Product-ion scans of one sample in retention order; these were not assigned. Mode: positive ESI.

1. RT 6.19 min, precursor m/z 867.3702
|ProductMz|Height|
|---|---|
|129.103|608|
|143.122|554|
|170.069|532|
|184.073|597|
|213.152|532|
|227.178|662|
|237.004|771|
|269.214|554|
|311.254|695|
|410.215|651|
|431.215|554|
|437.198|1879|
|437.238|641|
|453.167|10000|
|453.244|586|
|454.172|3301|
|454.857|619|
|455.166|1586|
|455.239|684|
|523.243|630|
|524.744|565|
|544.340|695|
|568.098|565|
|577.509|576|
|599.507|543|
|605.264|597|
|638.016|662|
|691.308|543|

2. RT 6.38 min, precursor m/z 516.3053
|ProductMz|Height|
|---|---|
|76.902|880|
|86.095|785|
|98.100|1096|
|103.127|812|
|104.108|1813|
|133.081|866|
|137.136|893|
|140.061|798|
|147.984|947|
|182.117|1083|
|184.075|10000|
|199.031|825|
|202.139|771|
|238.224|920|
|251.114|866|
|258.112|947|
|311.265|1434|
|313.272|1083|
|321.250|1272|
|323.156|771|
|332.118|839|
|337.312|798|
|339.224|988|
|350.170|1069|
|442.270|812|
|457.234|866|
|457.281|798|
|459.256|906|

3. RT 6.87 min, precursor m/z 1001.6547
|ProductMz|Height|
|---|---|
|104.106|1499|
|116.033|650|
|133.083|555|
|184.075|2600|
|185.075|912|
|204.088|681|
|265.256|566|
|266.063|576|
|283.131|619|
|327.785|587|
|339.289|1248|
|379.142|587|
|393.212|555|
|480.311|2578|
|481.306|608|
|482.356|566|
|497.340|681|
|504.348|640|
|521.280|566|
|521.743|608|
|522.354|10000|
|523.358|4602|
|523.428|744|
|524.284|629|
|526.367|681|
|539.163|619|
|544.337|1740|
|697.537|566|

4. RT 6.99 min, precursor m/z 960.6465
|ProductMz|Height|
|---|---|
|104.106|1382|
|105.927|1166|
|140.073|1252|
|184.077|1339|
|200.152|1426|
|321.236|1317|
|365.127|1274|
|391.224|1382|
|393.330|1166|
|441.455|1166|
|449.413|1426|
|450.265|1707|
|469.334|1188|
|475.305|1102|
|480.345|1296|
|512.266|1080|
|520.332|1123|
|521.058|1404|
|522.356|10000|
|523.360|3477|
|527.330|1102|
|544.339|3088|
|571.715|1231|
|671.884|1339|
|673.297|1210|
|816.432|1123|
|918.529|1469|
|921.622|2008|

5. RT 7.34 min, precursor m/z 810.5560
|ProductMz|Height|
|---|---|
|87.045|852|
|90.060|852|
|125.134|827|
|146.098|889|
|159.934|901|
|164.007|864|
|165.096|839|
|177.114|1420|
|184.016|839|
|184.075|10000|
|185.078|778|
|247.206|1148|
|264.270|741|
|291.231|1235|
|310.203|876|
|332.144|1272|
|363.284|950|
|371.077|827|
|443.730|827|
|459.265|753|
|482.330|901|
|514.306|778|
|519.676|778|
|627.545|741|
|629.543|1692|
|630.528|889|
|712.549|1025|
|794.535|839|

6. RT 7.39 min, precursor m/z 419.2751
|ProductMz|Height|
|---|---|
|106.064|1266|
|112.051|1353|
|116.068|1331|
|121.071|1438|
|134.064|1566|
|134.083|1288|
|149.032|1503|
|149.129|1331|
|150.151|1116|
|151.021|1481|
|155.012|1137|
|163.033|1245|
|166.078|1738|
|167.035|987|
|168.097|1266|
|176.082|1008|
|178.047|1331|
|191.141|1094|
|207.118|1008|
|228.204|1116|
|264.265|1159|
|279.277|1309|
|292.040|1052|
|295.085|944|
|317.021|987|
|337.210|1373|
|375.281|1266|
|419.275|10000|

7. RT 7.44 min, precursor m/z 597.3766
|ProductMz|Height|
|---|---|
|111.116|575|
|113.095|629|
|149.021|575|
|162.116|812|
|197.187|557|
|228.119|557|
|247.027|620|
|250.202|547|
|253.125|657|
|264.267|575|
|287.307|557|
|301.144|3914|
|301.204|848|
|302.147|1487|
|303.247|557|
|303.957|620|
|317.115|547|
|318.236|638|
|319.154|547|
|319.225|10000|
|320.230|3103|
|321.214|1560|
|321.238|1797|
|321.271|666|
|325.171|557|
|333.177|593|
|464.292|657|
|595.382|7490|

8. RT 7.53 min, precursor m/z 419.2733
|ProductMz|Height|
|---|---|
|105.092|1394|
|107.086|1394|
|121.041|1078|
|121.063|892|
|122.069|892|
|129.101|1357|
|133.065|985|
|142.059|930|
|149.132|911|
|156.083|967|
|166.121|1078|
|167.148|1376|
|171.072|1097|
|175.102|1152|
|197.137|1190|
|212.105|930|
|249.149|1134|
|264.176|911|
|264.271|1263|
|266.926|1003|
|281.230|985|
|293.134|1896|
|334.165|930|
|358.235|1227|
|361.172|1003|
|371.168|1060|
|417.202|1190|
|419.277|10000|

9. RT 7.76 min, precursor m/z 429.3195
|ProductMz|Height|
|---|---|
|72.013|468|
|85.027|538|
|85.048|676|
|86.098|522|
|86.880|446|
|99.046|399|
|119.088|545|
|121.063|415|
|125.098|507|
|132.104|1482|
|133.100|392|
|166.945|492|
|170.994|492|
|179.104|545|
|190.128|415|
|204.151|422|
|221.149|422|
|222.199|484|
|270.279|538|
|292.301|415|
|311.299|407|
|312.293|415|
|324.330|745|
|361.289|399|
|372.161|499|
|375.328|522|
|418.287|399|
|429.318|10000|

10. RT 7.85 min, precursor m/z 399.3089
|ProductMz|Height|
|---|---|
|79.053|1117|
|89.112|1298|
|93.071|1063|
|98.986|1045|
|103.125|1099|
|107.084|1027|
|129.091|1892|
|130.957|1045|
|133.118|1135|
|135.081|1081|
|136.121|1388|
|149.098|1099|
|151.073|1225|
|159.118|1063|
|179.110|1586|
|181.053|1748|
|184.077|1442|
|189.044|1298|
|225.059|1063|
|253.141|1081|
|268.266|1117|
|296.297|3406|
|297.307|1748|
|298.315|1693|
|320.044|1081|
|321.176|1153|
|324.365|1117|
|399.307|10000|

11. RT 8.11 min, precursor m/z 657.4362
|ProductMz|Height|
|---|---|
|101.967|1261|
|163.111|2450|
|227.199|1316|
|259.172|3279|
|267.124|8110|
|268.126|3064|
|301.139|1621|
|302.218|1225|
|323.187|10000|
|324.190|2162|
|330.201|1261|
|333.237|1388|
|336.267|1442|
|344.284|1370|
|346.341|1388|
|347.260|1370|
|349.243|2180|
|356.724|1225|
|361.271|1388|
|390.336|1225|
|415.177|3586|
|416.177|1477|
|433.186|1477|
|436.229|1298|
|471.245|3333|
|527.303|2954|
|528.297|1783|
|529.302|1388|

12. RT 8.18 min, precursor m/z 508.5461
|ProductMz|Height|
|---|---|
|120.061|626|
|121.102|528|
|134.994|656|
|135.120|587|
|142.023|675|
|149.131|724|
|150.089|626|
|151.158|656|
|161.136|646|
|184.073|1066|
|190.120|675|
|197.223|704|
|228.183|636|
|256.259|548|
|265.178|616|
|266.141|1027|
|272.246|695|
|283.321|577|
|284.297|1096|
|285.299|518|
|288.294|871|
|351.275|518|
|369.352|939|
|370.348|558|
|377.371|548|
|422.257|626|
|505.336|743|
|508.544|10000|

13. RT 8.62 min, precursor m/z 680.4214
|ProductMz|Height|
|---|---|
|99.042|206|
|138.054|234|
|144.080|203|
|150.094|206|
|153.068|200|
|184.077|399|
|193.105|210|
|207.135|206|
|213.146|200|
|249.837|200|
|267.120|372|
|268.124|396|
|307.195|255|
|319.269|313|
|320.200|237|
|325.190|413|
|338.243|299|
|339.143|234|
|349.251|217|
|363.287|217|
|375.285|330|
|378.188|200|
|387.284|255|
|475.730|224|
|652.371|237|
|678.173|289|
|678.874|213|
|680.422|10000|

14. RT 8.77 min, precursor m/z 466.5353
|ProductMz|Height|
|---|---|
|81.068|721|
|105.078|775|
|136.065|1087|
|158.084|818|
|161.059|689|
|177.116|710|
|184.074|743|
|208.181|904|
|222.036|592|
|222.110|699|
|223.101|581|
|232.145|614|
|233.146|592|
|237.050|570|
|241.055|581|
|242.898|570|
|263.146|614|
|280.234|646|
|288.156|581|
|306.210|721|
|325.805|603|
|341.299|592|
|351.283|667|
|359.304|775|
|408.233|603|
|421.256|581|
|447.422|560|
|466.534|10000|

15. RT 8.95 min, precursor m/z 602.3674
|ProductMz|Height|
|---|---|
|93.071|1881|
|123.118|1490|
|138.060|2041|
|139.054|1697|
|140.068|1422|
|169.029|2064|
|193.089|1790|
|223.095|1490|
|239.092|2708|
|246.147|2064|
|249.124|1858|
|258.281|1652|
|259.208|1445|
|286.316|2247|
|292.157|8096|
|294.157|1560|
|295.269|1467|
|297.278|1560|
|337.279|1697|
|370.207|1514|
|382.284|1445|
|421.235|1605|
|431.230|1675|
|490.295|1490|
|521.401|2615|
|542.341|2362|
|543.375|5137|
|602.369|10000|

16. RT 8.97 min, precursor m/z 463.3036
|ProductMz|Height|
|---|---|
|126.065|2467|
|126.964|2598|
|133.070|3723|
|135.086|2900|
|135.137|2295|
|152.081|3420|
|182.061|2295|
|187.109|2338|
|189.162|2683|
|191.113|2598|
|199.053|2683|
|204.142|2424|
|207.061|2510|
|208.152|3291|
|224.099|3464|
|239.047|3376|
|250.142|5107|
|253.090|2251|
|263.198|2467|
|263.243|2554|
|270.319|2815|
|289.173|2338|
|293.175|2424|
|300.205|2554|
|350.203|2251|
|417.330|2856|
|419.299|2771|
|463.305|10000|

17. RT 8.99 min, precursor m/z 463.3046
|ProductMz|Height|
|---|---|
|85.101|3140|
|86.094|2512|
|95.087|2871|
|107.053|2556|
|117.071|3184|
|120.085|2915|
|122.102|2512|
|124.088|2556|
|125.004|2871|
|135.121|3093|
|139.112|2600|
|149.099|3005|
|152.076|3049|
|162.065|2512|
|179.072|2556|
|190.161|2871|
|207.064|2556|
|219.099|2734|
|219.178|2600|
|223.202|2915|
|232.227|2915|
|250.140|3633|
|266.186|3005|
|351.178|6099|
|352.211|4395|
|405.306|2734|
|461.362|7983|
|463.301|10000|

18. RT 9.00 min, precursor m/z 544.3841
|ProductMz|Height|
|---|---|
|98.986|814|
|118.090|801|
|133.065|1132|
|133.083|903|
|151.080|929|
|161.063|2480|
|161.135|827|
|163.124|840|
|163.150|814|
|170.080|801|
|175.115|814|
|179.071|4949|
|185.091|814|
|189.054|3040|
|190.061|1298|
|197.083|3359|
|207.009|942|
|207.066|4912|
|208.069|1094|
|221.089|1514|
|225.076|10000|
|226.078|967|
|238.135|853|
|243.093|1464|
|270.278|801|
|434.253|1743|
|499.408|1412|
|541.371|827|

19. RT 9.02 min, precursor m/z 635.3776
|ProductMz|Height|
|---|---|
|89.048|1472|
|132.101|1613|
|165.169|1636|
|182.117|1495|
|184.073|1426|
|219.122|1542|
|229.136|1449|
|251.095|2383|
|253.103|1495|
|255.143|1519|
|271.109|2219|
|338.155|1495|
|389.292|2126|
|394.229|1449|
|407.165|1705|
|431.290|1613|
|463.230|3318|
|492.356|1472|
|520.291|2150|
|521.280|2032|
|523.280|1776|
|575.355|3599|
|576.365|1449|
|576.384|4111|
|632.411|3762|
|633.426|4509|
|633.530|1542|
|635.377|10000|

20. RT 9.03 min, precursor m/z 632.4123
|ProductMz|Height|
|---|---|
|121.082|1522|
|184.077|1987|
|187.074|3213|
|205.087|3130|
|210.101|1522|
|216.075|1797|
|223.102|2198|
|233.082|2008|
|242.071|2114|
|251.090|10000|
|251.117|1692|
|252.094|2727|
|253.818|1606|
|269.104|7993|
|311.121|2094|
|351.105|1649|
|352.110|1628|
|460.273|2537|
|461.266|1797|
|463.234|2600|
|515.336|3320|
|523.245|1713|
|572.387|3743|
|575.365|1881|
|629.404|2939|
|629.412|1543|
|630.411|4419|
|632.415|6450|

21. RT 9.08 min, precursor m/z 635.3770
|ProductMz|Height|
|---|---|
|184.079|1337|
|205.087|770|
|211.096|749|
|223.098|738|
|251.090|2021|
|252.095|1251|
|269.101|1177|
|286.307|1048|
|288.296|1112|
|308.147|866|
|332.252|695|
|339.348|717|
|403.209|1561|
|460.263|1519|
|463.229|3796|
|520.292|1936|
|521.282|898|
|523.286|995|
|524.247|984|
|574.385|877|
|574.832|706|
|575.353|4290|
|576.366|1583|
|577.362|1144|
|632.408|2942|
|632.496|941|
|633.418|3347|
|635.378|10000|

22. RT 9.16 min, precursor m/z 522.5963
|ProductMz|Height|
|---|---|
|108.051|537|
|125.000|546|
|181.046|630|
|181.097|630|
|182.139|667|
|183.141|593|
|184.072|1083|
|185.075|574|
|190.122|1454|
|197.126|620|
|220.098|926|
|221.157|565|
|225.118|667|
|235.141|593|
|264.125|1268|
|264.259|574|
|284.293|843|
|285.302|620|
|302.161|611|
|315.162|593|
|350.385|657|
|351.391|1139|
|369.399|574|
|381.332|944|
|408.277|759|
|499.723|602|
|508.865|639|
|522.596|10000|

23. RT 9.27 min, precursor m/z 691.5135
|ProductMz|Height|
|---|---|
|97.103|277|
|183.875|289|
|184.075|10000|
|184.127|306|
|185.077|898|
|233.122|289|
|265.098|264|
|280.268|277|
|288.285|272|
|310.322|281|
|335.267|272|
|337.233|468|
|338.285|298|
|339.251|345|
|340.286|336|
|350.161|264|
|354.296|353|
|375.174|264|
|377.225|264|
|547.597|285|
|549.485|540|
|563.343|281|
|572.433|294|
|629.408|281|
|689.434|609|
|689.495|404|
|689.565|409|
|691.513|4741|

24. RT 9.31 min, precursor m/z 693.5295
|ProductMz|Height|
|---|---|
|108.089|370|
|125.002|324|
|128.165|345|
|133.091|375|
|135.116|309|
|137.108|370|
|157.122|324|
|166.060|314|
|181.191|314|
|184.075|10000|
|185.079|699|
|186.102|324|
|264.289|370|
|281.111|329|
|298.145|319|
|309.157|380|
|316.147|299|
|339.257|471|
|349.255|451|
|371.218|324|
|393.263|345|
|549.489|557|
|550.494|557|
|594.413|329|
|689.497|355|
|691.422|1069|
|691.512|1652|
|693.527|3865|

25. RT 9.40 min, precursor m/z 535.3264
|ProductMz|Height|
|---|---|
|109.103|4316|
|149.062|5684|
|152.061|4531|
|163.147|4028|
|177.127|4675|
|184.081|4316|
|193.085|4246|
|204.141|4531|
|205.143|4460|
|208.147|4316|
|211.061|7700|
|212.066|6401|
|213.075|6333|
|231.144|4246|
|237.114|3958|
|256.300|4316|
|266.155|5825|
|271.220|4102|
|294.136|6621|
|295.265|4963|
|300.160|4819|
|318.239|4749|
|319.066|4460|
|340.359|4893|
|359.783|4172|
|363.176|10000|
|475.302|7339|
|535.325|6548|

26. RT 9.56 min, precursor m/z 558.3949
|ProductMz|Height|
|---|---|
|95.090|1971|
|107.055|2361|
|118.087|4194|
|121.108|1944|
|151.075|4778|
|179.072|7579|
|181.051|2389|
|194.209|1888|
|195.065|6304|
|197.081|10000|
|198.079|2361|
|205.083|2027|
|208.132|5442|
|221.047|2777|
|223.057|2527|
|224.061|3249|
|236.128|6111|
|237.132|1861|
|239.056|3942|
|239.091|2416|
|249.190|2221|
|255.132|2304|
|311.299|2638|
|312.324|2110|
|446.254|2804|
|448.264|5083|
|500.368|2250|
|555.418|1971|

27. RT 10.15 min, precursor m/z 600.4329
|ProductMz|Height|
|---|---|
|101.099|3062|
|115.112|7803|
|116.007|2844|
|116.117|2932|
|117.094|4785|
|118.084|4956|
|173.155|10000|
|174.158|4827|
|177.115|3232|
|185.135|4612|
|214.153|4438|
|231.195|7285|
|235.114|2844|
|241.075|2844|
|255.161|3879|
|268.184|3362|
|272.193|3103|
|291.225|3276|
|311.215|5776|
|313.166|3276|
|330.171|4612|
|341.255|3276|
|366.343|2974|
|429.279|3188|
|439.335|3103|
|445.314|4568|
|598.610|3535|
|600.426|4612|

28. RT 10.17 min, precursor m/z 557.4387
|ProductMz|Height|
|---|---|
|85.987|930|
|117.097|814|
|118.091|1003|
|151.102|1017|
|154.066|843|
|155.091|1366|
|181.047|770|
|192.115|1309|
|218.120|712|
|227.262|828|
|254.271|1003|
|269.305|988|
|270.279|843|
|283.271|1381|
|293.284|800|
|311.296|1017|
|314.315|858|
|330.237|828|
|330.306|930|
|357.107|930|
|383.326|843|
|419.368|843|
|512.459|756|
|513.427|712|
|515.410|756|
|554.432|930|
|554.557|858|
|557.440|10000|

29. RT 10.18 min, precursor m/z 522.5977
|ProductMz|Height|
|---|---|
|85.101|266|
|118.091|193|
|119.083|173|
|124.090|186|
|143.020|199|
|163.123|196|
|170.129|175|
|177.167|175|
|179.181|181|
|184.075|310|
|191.108|263|
|232.138|359|
|238.246|175|
|250.141|841|
|254.251|281|
|256.157|196|
|256.278|186|
|266.288|317|
|269.299|191|
|270.280|310|
|270.318|317|
|271.322|175|
|278.149|273|
|381.338|292|
|506.568|183|
|520.405|451|
|520.579|449|
|522.598|10000|

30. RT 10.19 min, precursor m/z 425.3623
|ProductMz|Height|
|---|---|
|95.086|751|
|108.055|739|
|125.085|690|
|133.102|652|
|153.053|603|
|161.130|813|
|163.150|936|
|165.129|1010|
|173.092|862|
|189.162|591|
|198.227|764|
|199.140|616|
|212.236|652|
|227.199|652|
|227.260|875|
|242.121|640|
|244.266|751|
|254.290|591|
|257.148|677|
|261.186|591|
|264.273|677|
|309.289|764|
|324.328|1392|
|380.420|1317|
|389.347|640|
|408.462|665|
|416.459|603|
|425.361|10000|

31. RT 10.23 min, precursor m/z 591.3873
|ProductMz|Height|
|---|---|
|97.077|452|
|115.111|478|
|121.066|531|
|139.079|707|
|147.109|473|
|149.063|457|
|154.105|436|
|167.071|654|
|177.053|505|
|185.085|526|
|193.049|1270|
|194.051|483|
|211.063|866|
|213.077|4431|
|214.079|1556|
|229.070|569|
|269.139|483|
|285.129|526|
|287.161|781|
|421.261|558|
|479.262|2571|
|480.266|1074|
|481.282|707|
|531.365|717|
|533.389|436|
|589.391|452|
|589.444|446|
|591.389|10000|

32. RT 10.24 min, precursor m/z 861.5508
|ProductMz|Height|
|---|---|
|184.075|1081|
|415.176|10000|
|416.180|2032|
|471.240|7988|
|472.244|3064|
|527.305|9111|
|528.302|4143|
|529.312|1061|
|563.227|3093|
|564.233|1461|
|581.238|4856|
|582.240|1871|
|583.369|1802|
|601.529|981|
|619.291|2002|
|620.292|1411|
|637.299|2512|
|674.510|1071|
|675.353|1131|
|676.353|991|
|693.364|1261|
|731.410|2283|
|750.420|981|
|782.525|851|
|788.480|861|
|858.528|1451|
|859.547|1181|
|861.544|2183|

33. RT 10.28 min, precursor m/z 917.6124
|ProductMz|Height|
|---|---|
|259.172|927|
|415.177|8442|
|416.178|2573|
|471.239|7729|
|472.241|3457|
|473.245|1361|
|527.299|10000|
|527.380|988|
|528.302|3406|
|529.310|1812|
|563.230|2859|
|581.238|7002|
|582.242|3569|
|583.237|1265|
|583.363|1144|
|619.293|4021|
|620.290|1803|
|637.302|7739|
|638.301|3059|
|675.350|2686|
|676.356|1793|
|693.367|3701|
|694.366|3293|
|731.414|3613|
|732.417|2106|
|749.431|2332|
|750.428|1499|
|787.472|1265|

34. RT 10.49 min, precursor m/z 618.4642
|ProductMz|Height|
|---|---|
|55.052|3840|
|113.137|3975|
|115.071|3643|
|115.114|7417|
|117.091|6621|
|124.091|4570|
|125.071|4238|
|133.085|4570|
|138.118|5762|
|141.023|4768|
|157.090|4238|
|157.120|4238|
|173.156|5762|
|175.134|7812|
|177.104|4106|
|233.182|5430|
|246.149|5430|
|278.185|4041|
|301.166|4172|
|316.165|4636|
|329.320|4238|
|391.208|4768|
|411.283|3906|
|520.468|3774|
|615.483|10000|
|615.531|5498|
|616.480|7485|
|616.593|4436|

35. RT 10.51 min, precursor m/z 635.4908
|ProductMz|Height|
|---|---|
|115.112|10000|
|117.095|3950|
|132.098|1317|
|133.090|1440|
|173.155|7817|
|174.157|1914|
|175.132|1584|
|177.125|1276|
|177.159|1482|
|185.134|2881|
|214.156|3499|
|231.196|2017|
|232.201|2140|
|243.175|2449|
|264.279|1440|
|270.243|1276|
|289.247|1666|
|290.208|1357|
|298.750|1501|
|327.257|1399|
|330.743|1420|
|405.317|1564|
|488.325|1522|
|507.450|1543|
|586.323|1357|
|632.464|1564|
|632.600|1461|
|633.437|2839|

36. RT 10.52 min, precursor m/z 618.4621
|ProductMz|Height|
|---|---|
|45.935|3208|
|101.094|4119|
|109.101|4011|
|115.115|3316|
|115.140|3797|
|117.093|6043|
|118.093|4919|
|124.051|4065|
|124.091|3797|
|173.153|10000|
|175.134|9465|
|191.188|3903|
|233.174|3957|
|233.207|3208|
|234.181|3262|
|244.198|3316|
|251.182|3530|
|256.170|3208|
|264.273|4973|
|289.237|3851|
|291.220|3851|
|375.239|3743|
|462.388|3957|
|600.483|3208|
|603.437|3370|
|615.486|7703|
|616.472|4119|
|616.587|3957|

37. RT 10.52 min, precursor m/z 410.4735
|ProductMz|Height|
|---|---|
|86.096|1007|
|115.071|1079|
|119.074|828|
|125.092|1349|
|127.038|989|
|130.162|881|
|135.044|1169|
|137.134|881|
|151.078|935|
|166.098|1151|
|167.089|953|
|171.122|1115|
|184.074|3110|
|187.095|1079|
|188.116|1241|
|189.123|1025|
|242.286|2446|
|254.251|1061|
|255.251|845|
|264.273|2014|
|265.275|845|
|275.285|863|
|289.197|1061|
|313.157|863|
|336.272|1151|
|341.292|1007|
|363.367|845|
|410.470|10000|

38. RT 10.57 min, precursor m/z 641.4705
|ProductMz|Height|
|---|---|
|101.070|6059|
|101.096|10000|
|115.080|5384|
|115.110|5768|
|118.087|6633|
|133.088|5384|
|147.078|5481|
|159.118|6151|
|181.055|5865|
|231.126|5768|
|233.198|6249|
|253.076|7595|
|264.125|7979|
|282.141|6730|
|283.124|5962|
|283.262|6827|
|335.292|5962|
|352.267|6346|
|367.276|5578|
|377.329|5578|
|432.443|5865|
|543.393|5481|
|560.383|6633|
|597.431|5962|
|623.410|8270|
|625.312|5578|
|639.447|7692|
|639.533|6346|

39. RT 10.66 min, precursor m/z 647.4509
|ProductMz|Height|
|---|---|
|95.084|767|
|99.121|743|
|110.071|952|
|115.115|813|
|134.073|825|
|145.100|674|
|151.096|662|
|164.154|720|
|173.150|1289|
|185.156|685|
|219.216|662|
|252.271|685|
|259.223|662|
|261.186|778|
|262.256|1080|
|264.273|1626|
|264.305|662|
|268.256|709|
|279.174|674|
|337.269|697|
|405.178|674|
|515.126|732|
|517.316|1092|
|535.327|2695|
|536.328|662|
|643.652|720|
|645.499|1348|
|647.448|10000|

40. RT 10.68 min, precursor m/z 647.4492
|ProductMz|Height|
|---|---|
|98.067|566|
|117.092|531|
|133.102|513|
|135.111|504|
|153.102|513|
|165.110|549|
|173.061|513|
|192.112|513|
|199.168|531|
|235.066|655|
|254.080|487|
|262.253|761|
|264.270|1080|
|271.246|531|
|279.194|566|
|286.310|496|
|292.311|655|
|317.251|504|
|335.248|602|
|337.275|708|
|348.085|496|
|385.235|504|
|424.222|504|
|535.322|1248|
|618.549|593|
|630.629|513|
|643.641|504|
|647.449|10000|

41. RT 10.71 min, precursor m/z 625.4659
|ProductMz|Height|
|---|---|
|84.090|1194|
|115.073|1092|
|118.084|1075|
|159.080|1689|
|161.068|1126|
|163.077|2115|
|165.052|1177|
|173.064|1126|
|179.065|1092|
|181.050|6538|
|181.091|1399|
|189.058|1296|
|191.071|1246|
|197.109|1212|
|207.066|3105|
|208.066|1946|
|209.084|4385|
|225.073|1741|
|226.084|1980|
|235.062|1929|
|253.071|10000|
|254.078|2883|
|292.199|1212|
|298.296|1092|
|562.620|1177|
|602.421|1092|
|623.374|1519|
|623.532|1212|

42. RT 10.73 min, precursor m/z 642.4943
|ProductMz|Height|
|---|---|
|89.057|842|
|133.067|828|
|133.104|828|
|133.887|940|
|137.062|954|
|153.052|1472|
|161.067|884|
|163.078|1108|
|165.080|842|
|181.050|4951|
|181.090|1837|
|182.061|1038|
|192.084|926|
|207.061|1584|
|208.075|1122|
|209.082|2103|
|235.058|1949|
|248.131|828|
|253.072|10000|
|254.078|2666|
|255.078|1697|
|271.083|1024|
|273.086|814|
|281.094|898|
|283.257|1599|
|513.319|828|
|624.477|912|
|640.447|842|

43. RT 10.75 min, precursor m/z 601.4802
|ProductMz|Height|
|---|---|
|86.098|845|
|124.091|901|
|132.099|775|
|163.076|704|
|193.139|873|
|207.130|1057|
|210.802|789|
|225.074|1493|
|236.216|1282|
|238.089|803|
|239.090|873|
|241.219|760|
|295.195|732|
|303.230|803|
|321.246|2324|
|321.293|930|
|322.249|831|
|323.245|746|
|330.313|916|
|346.238|1028|
|411.259|732|
|450.299|930|
|464.511|732|
|482.583|760|
|584.533|732|
|598.619|986|
|599.505|803|
|601.478|10000|

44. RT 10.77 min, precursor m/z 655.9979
|ProductMz|Height|
|---|---|
|115.113|1718|
|117.092|2805|
|119.087|1278|
|125.065|1202|
|132.106|1260|
|173.156|10000|
|185.133|2520|
|203.172|1488|
|214.157|2864|
|227.067|1335|
|231.197|2976|
|233.176|1755|
|243.176|4141|
|247.198|1183|
|289.240|2634|
|290.237|1565|
|294.139|1355|
|333.264|1240|
|337.282|1375|
|347.280|1202|
|348.282|1527|
|371.281|1260|
|405.313|1298|
|464.363|1202|
|543.382|2080|
|581.533|1164|
|653.500|2443|
|653.605|1508|

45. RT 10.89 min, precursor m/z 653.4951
|ProductMz|Height|
|---|---|
|115.076|1070|
|115.110|1070|
|117.092|2417|
|123.116|1181|
|129.092|1144|
|142.130|1199|
|143.108|1236|
|173.059|1125|
|173.154|2749|
|175.142|1476|
|186.074|1107|
|223.199|1070|
|231.200|2620|
|264.273|2603|
|279.088|1088|
|280.218|1310|
|285.097|1107|
|291.216|1476|
|301.277|1199|
|335.270|1144|
|337.270|1937|
|371.241|1826|
|372.261|1088|
|499.248|1458|
|523.630|1255|
|556.288|1125|
|617.520|1678|
|653.498|10000|

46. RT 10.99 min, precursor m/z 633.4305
|ProductMz|Height|
|---|---|
|81.073|1376|
|125.069|1398|
|132.104|1813|
|133.099|1332|
|166.101|1376|
|207.075|1245|
|241.077|1310|
|241.148|1398|
|252.136|1442|
|262.267|1288|
|264.266|1310|
|266.283|1376|
|282.208|1354|
|351.249|1550|
|386.688|1288|
|413.378|1266|
|495.440|1442|
|520.541|1376|
|521.314|4956|
|522.313|2030|
|523.279|1288|
|523.319|2314|
|523.366|1420|
|575.290|1266|
|591.402|1659|
|629.499|1791|
|631.486|2314|
|633.437|10000|

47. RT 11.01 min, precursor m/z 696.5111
|ProductMz|Height|
|---|---|
|96.874|1941|
|115.111|3059|
|117.090|1595|
|130.096|1702|
|173.155|4626|
|175.133|2527|
|185.133|5293|
|203.163|1995|
|207.121|1676|
|214.153|7236|
|231.197|3643|
|233.177|3669|
|243.174|3245|
|255.162|2554|
|267.085|1622|
|279.269|1649|
|289.241|4282|
|291.219|1782|
|297.106|2288|
|337.277|10000|
|338.274|2181|
|339.729|1676|
|359.289|1729|
|364.261|4229|
|504.565|1649|
|559.507|2261|
|694.492|2181|
|694.625|2394|

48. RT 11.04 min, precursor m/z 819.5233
|ProductMz|Height|
|---|---|
|115.075|1556|
|184.077|3035|
|232.106|1372|
|249.074|1715|
|249.105|1663|
|270.236|1874|
|283.119|1399|
|285.130|1425|
|323.135|1926|
|379.177|1345|
|392.254|1899|
|455.234|1372|
|460.824|2085|
|480.323|1477|
|517.339|1715|
|527.461|1320|
|703.429|1372|
|756.532|1451|
|757.537|1372|
|761.494|1451|
|786.533|1556|
|790.317|1926|
|806.617|2006|
|815.557|2585|
|816.557|3484|
|816.921|1399|
|817.566|5093|
|819.523|10000|

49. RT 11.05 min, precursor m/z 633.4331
|ProductMz|Height|
|---|---|
|112.088|1087|
|121.106|1268|
|166.095|1196|
|179.040|1160|
|197.079|1576|
|199.775|1087|
|223.060|1648|
|224.063|1486|
|231.102|1177|
|240.244|1305|
|241.073|2717|
|242.077|1141|
|243.114|1232|
|253.108|1232|
|264.271|1957|
|297.133|2102|
|299.275|1305|
|316.157|1087|
|361.311|1123|
|368.389|1141|
|521.309|5908|
|521.363|1141|
|522.312|3062|
|523.325|2681|
|618.618|1123|
|629.488|1359|
|630.476|1504|
|633.433|10000|

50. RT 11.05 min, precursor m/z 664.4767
|ProductMz|Height|
|---|---|
|115.114|1311|
|175.132|1329|
|185.139|1329|
|214.882|1385|
|227.198|5410|
|228.210|2003|
|231.194|1236|
|235.093|2135|
|260.131|1293|
|261.144|1236|
|278.145|2153|
|280.274|1273|
|291.231|1442|
|298.254|1236|
|316.192|1236|
|318.228|1255|
|334.200|2529|
|359.206|1273|
|408.316|1385|
|436.288|1311|
|495.268|2117|
|550.371|1349|
|552.351|5806|
|553.366|1967|
|607.383|1742|
|647.641|1517|
|662.493|8013|
|664.476|10000|

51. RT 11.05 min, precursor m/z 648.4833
|ProductMz|Height|
|---|---|
|177.093|2302|
|190.122|3232|
|191.128|2559|
|193.119|2744|
|201.125|1698|
|243.129|1675|
|245.118|4141|
|264.268|4187|
|265.262|1837|
|276.162|2209|
|282.280|3210|
|286.143|10000|
|287.148|2441|
|304.126|1628|
|304.155|6255|
|309.201|2465|
|350.169|1884|
|378.228|7583|
|379.228|3535|
|406.228|4675|
|407.230|2094|
|434.291|2302|
|462.274|2559|
|470.353|1814|
|490.356|2094|
|536.364|2023|
|646.641|3047|
|648.476|3628|

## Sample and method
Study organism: Pseudomonas aeruginosa group
MS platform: maXis
Study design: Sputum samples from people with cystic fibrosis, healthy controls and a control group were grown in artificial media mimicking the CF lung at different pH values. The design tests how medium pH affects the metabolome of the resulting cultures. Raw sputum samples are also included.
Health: cystic fibrosis
Material: sputum (uncultured)
Study: WinCF pH Experiments
Tags: cystic fibrosis
MassIVE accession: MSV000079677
